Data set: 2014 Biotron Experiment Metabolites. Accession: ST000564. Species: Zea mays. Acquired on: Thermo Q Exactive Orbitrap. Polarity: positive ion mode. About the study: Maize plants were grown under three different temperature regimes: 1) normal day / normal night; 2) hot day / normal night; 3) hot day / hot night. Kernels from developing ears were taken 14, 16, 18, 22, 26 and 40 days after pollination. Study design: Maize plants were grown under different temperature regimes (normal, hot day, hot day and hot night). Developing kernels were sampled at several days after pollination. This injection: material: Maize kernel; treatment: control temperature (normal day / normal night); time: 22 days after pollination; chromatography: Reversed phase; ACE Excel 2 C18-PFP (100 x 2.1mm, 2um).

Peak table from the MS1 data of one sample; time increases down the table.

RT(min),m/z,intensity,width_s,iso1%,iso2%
12.66,304.285,8.6e4,6,-,-
12.67,362.327,2.8e5,6,-,-
12.68,269.211,1.3e5,9,-,-
12.69,89.507,3.2e5,1,-,-
12.69,476.278,1.4e5,4,27,-
12.70,193.123,1.4e5,6,-,-
12.70,102.007,1.2e5,8,-,-
12.70,83.041,1.1e5,5,-,-
12.70,132.035,8.4e4,5,-,-
12.70,181.118,1.3e5,6,-,-
12.71,82.023,1.3e5,4,-,-
12.71,519.328,9.8e4,5,-,-
12.71,90.507,9.6e4,5,-,-
12.71,199.169,1.2e6,5,12,-
12.71,111.117,7.7e5,5,-,-
12.71,522.282,4.2e5,5,27,7
12.71,189.607,2.2e5,5,-,-
12.71,371.327,9.7e4,6,23,-
12.72,217.180,3.3e5,5,14,-
12.72,169.094,8.5e4,4,-,-
12.73,179.107,2.6e5,5,13,-
12.74,83.081,1.1e5,4,-,-
12.74,102.061,1.0e5,4,-,-
12.74,334.235,5.8e5,5,20,-
12.74,312.254,2.0e5,5,20,-
12.74,158.965,1.2e5,151,-,-
12.75,315.215,9.5e4,4,-,-
12.76,110.522,4.0e5,5,-,-
12.76,310.259,1.3e5,4,-,-
12.76,298.274,4.7e5,5,20,-
12.76,89.507,3.5e5,10,-,-
12.78,467.317,2.0e5,37,-,-
12.79,214.253,8.6e4,25,-,-
12.79,110.522,3.7e5,2,-,-
12.79,90.507,8.9e4,15,-,-
12.79,320.256,7.9e4,5,-,-
12.80,311.126,8.7e4,4,-,-
12.81,223.169,1.2e5,32,-,-
12.81,332.220,1.1e5,9,20,-
12.82,230.248,1.7e5,14,-,-
12.83,278.640,8.1e4,4,-,-
12.83,82.023,7.9e4,6,-,-
12.83,359.172,1.0e6,3,36,-
12.83,337.274,5.5e5,4,23,-
12.83,661.379,2.0e5,4,48,12
12.83,367.158,1.3e5,4,43,-
12.84,701.373,1.3e6,4,33,10
12.84,696.418,7.5e5,4,39,12
12.84,263.237,5.5e5,4,17,-
12.84,499.327,3.8e5,4,32,6
12.84,679.392,1.7e5,3,33,-
12.84,517.338,8.5e4,4,-,-
12.84,245.226,8.4e4,4,-,-
12.84,518.325,4.4e5,4,31,-
12.84,198.185,1.7e5,5,-,-
12.85,120.045,9.1e4,10,-,-
12.86,244.227,2.2e5,4,-,-
12.86,84.045,1.7e5,157,-,-
12.86,277.096,1.1e5,5,43,-
12.86,455.166,1.0e5,12,-,-
12.86,111.538,8.1e4,8,-,-
12.87,241.178,9.3e5,5,11,-
12.87,236.222,7.8e5,5,12,-
12.87,515.275,6.5e5,6,30,-
12.87,454.171,4.7e5,12,-,-
12.87,867.374,3.4e5,6,50,-
12.87,165.076,3.0e5,4,-,-
12.87,522.282,2.1e5,6,-,-
12.87,260.121,1.2e5,5,-,-
12.87,476.265,9.4e4,5,35,-
12.87,219.196,1.3e6,5,13,-
12.87,281.138,1.1e6,4,16,-
12.87,135.081,8.2e5,5,10,-
12.87,299.150,6.5e5,4,17,-
12.87,846.445,5.1e5,3,51,25
12.87,446.255,4.2e5,5,30,-
12.87,434.186,4.1e5,4,49,-
12.87,458.254,3.5e5,5,28,-
12.87,255.582,2.6e5,5,26,-
12.87,256.602,2.6e5,4,38,-
12.87,397.202,2.4e5,4,23,-
12.87,208.099,2.3e5,5,26,-
12.87,531.276,1.9e5,3,36,-
12.87,502.280,1.6e5,5,30,-
12.87,499.166,1.6e5,5,21,-
12.87,505.182,1.2e5,5,29,-
12.87,462.249,8.8e4,4,28,-
12.88,84.058,3.1e5,19,-,-
12.88,276.096,2.2e5,5,44,-
12.88,113.036,1.1e5,13,-,-
12.88,89.507,2.8e5,2,-,-
12.88,186.186,9.1e4,8,-,-
12.88,147.065,8.2e4,4,-,-
12.89,294.243,1.1e5,11,-,-
12.89,94.547,8.7e4,6,-,-
12.89,90.527,1.2e6,1,-,-
12.89,110.522,3.3e5,3,-,-
12.90,281.248,2.3e5,4,16,-
12.90,271.146,8.5e4,31,-,-
12.90,83.041,1.6e5,3,-,-
12.91,299.259,3.2e5,5,20,-
12.91,269.211,1.1e5,5,-,-
12.91,90.527,1.3e6,1,-,-
12.91,219.138,1.7e5,4,25,-
12.93,110.522,3.2e5,6,-,-
12.93,90.527,1.4e6,1,-,-
12.94,312.253,1.1e5,6,24,-
12.94,319.304,8.1e4,5,-,-
12.95,314.269,1.6e5,5,-,-
12.95,336.251,1.0e5,6,-,-
12.95,90.527,1.4e6,14,-,-
12.96,318.300,3.4e5,5,-,-
12.97,82.023,1.0e5,4,-,-
12.97,89.507,3.1e5,3,-,-
13.00,500.275,1.6e5,4,27,-
13.00,494.324,1.4e5,7,33,-
13.01,110.522,3.5e5,5,-,-
13.01,258.624,1.1e5,5,34,-
13.01,703.378,1.0e5,5,-,-
13.01,367.158,7.9e4,5,-,-
13.02,701.373,9.6e5,5,-,-
13.02,263.237,4.7e5,5,19,-
13.02,83.081,1.4e5,4,14,-
13.02,696.418,6.1e5,4,39,10
13.02,82.023,7.8e4,2,-,-
13.03,359.172,5.6e5,4,46,-
13.03,245.226,9.4e4,4,-,-
13.03,517.338,8.3e4,4,43,-
13.03,702.374,3.3e5,4,-,-
13.03,94.546,1.2e5,2,-,-
13.03,90.507,8.4e4,4,-,-
13.04,337.273,5.2e5,6,24,-
13.04,83.041,1.2e5,3,-,-
13.04,231.159,8.2e4,5,-,-
13.05,509.288,2.3e5,5,33,-
13.06,94.546,1.1e5,5,-,-
13.06,274.121,8.5e4,5,-,-
13.06,531.270,1.9e5,5,27,-
13.08,219.138,1.8e5,4,26,-
13.08,281.248,1.8e5,5,19,-
13.08,317.269,1.3e5,4,-,-
13.08,299.258,4.4e5,5,18,-
13.09,89.507,3.0e5,9,-,-
13.09,335.219,1.9e5,5,22,-
13.10,110.522,3.3e5,9,-,-
13.10,205.159,8.0e4,30,-,-
13.12,82.023,8.4e4,10,-,-
13.14,250.118,6.1e5,4,14,-
13.15,176.140,8.6e4,103,-,-
13.15,258.624,2.4e5,4,25,-
13.15,279.137,1.5e5,4,28,-
13.16,500.275,3.8e5,4,24,-
13.16,333.204,8.3e4,13,-,-
13.17,156.042,1.1e5,85,-,-
13.18,89.507,2.7e5,1,-,-
13.19,332.220,9.8e4,11,25,-
13.19,331.284,8.1e4,4,31,-
13.20,90.527,1.1e6,7,-,-
13.20,279.647,8.6e5,5,-,-
13.20,287.633,1.2e5,5,-,-
13.20,610.309,9.1e4,4,-,-
13.21,542.322,1.1e6,5,26,-
13.22,197.190,8.9e4,12,-,-
13.23,295.227,2.0e5,13,-,-
13.23,336.104,1.4e5,17,-,-
13.24,209.154,2.1e5,5,14,-
13.25,141.091,1.1e5,6,-,-
13.25,81.521,1.3e6,2,-,-
13.25,335.100,9.9e5,17,-,-
13.26,239.128,3.1e5,4,15,-
13.26,110.522,3.1e5,6,-,-
13.26,295.191,1.6e5,7,24,-
13.27,217.123,7.8e4,8,-,-
13.28,316.225,1.2e5,20,24,-
13.29,81.521,1.2e6,14,-,-
13.29,83.081,1.2e5,4,-,-
13.30,280.264,2.6e5,8,17,-
13.30,83.042,9.1e4,2,-,-
13.31,320.256,1.7e5,7,19,-
13.31,90.507,9.1e4,21,-,-
13.31,82.023,7.8e4,3,-,-
13.31,183.081,7.5e5,5,14,-
13.32,83.041,1.4e5,2,-,-
13.33,111.541,2.7e5,3,-,-
13.33,237.185,9.1e4,5,-,-
13.33,105.111,1.9e5,8,-,-
13.33,249.221,1.2e5,10,22,-
13.34,214.217,3.7e5,22,-,-
13.35,279.647,1.2e6,6,27,-
13.36,89.507,2.7e5,18,-,-
13.36,287.633,1.9e5,6,36,-
13.36,610.309,1.2e5,5,24,-
13.38,334.235,2.5e5,9,-,-
13.38,294.243,1.8e5,8,-,-
13.38,454.293,2.1e5,4,23,-
13.38,315.253,1.1e5,4,-,-
13.39,83.081,1.4e5,4,-,-
13.39,357.300,1.4e5,4,-,-
13.39,83.052,1.4e5,2,-,-
13.39,82.023,8.5e4,17,-,-
